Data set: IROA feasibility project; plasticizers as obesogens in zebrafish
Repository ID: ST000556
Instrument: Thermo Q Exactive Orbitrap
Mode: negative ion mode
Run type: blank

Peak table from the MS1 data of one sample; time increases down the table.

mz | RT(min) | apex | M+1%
124.944 | 17.10 | 1.4e4 | -
118.992 | 17.11 | 1.1e4 | -
117.010 | 17.12 | 1.9e4 | -
114.007 | 17.13 | 1.6e4 | -
133.945 | 17.13 | 9.0e3 | -
192.991 | 17.14 | 1.4e4 | -
82.971 | 17.14 | 1.3e4 | -
98.024 | 17.15 | 1.4e4 | -
115.051 | 17.15 | 2.9e4 | -
80.974 | 17.15 | 2.7e4 | -
86.024 | 17.16 | 1.3e4 | -
114.043 | 17.16 | 1.2e4 | -
99.925 | 17.18 | 8.8e3 | -
116.928 | 17.18 | 1.0e4 | -
73.016 | 17.19 | 1.2e4 | -
164.997 | 17.21 | 1.1e4 | -
209.994 | 17.25 | 1.0e4 | -
126.905 | 17.26 | 9.3e3 | -
79.030 | 17.30 | 1.1e4 | -
80.916 | 17.30 | 9.8e3 | -
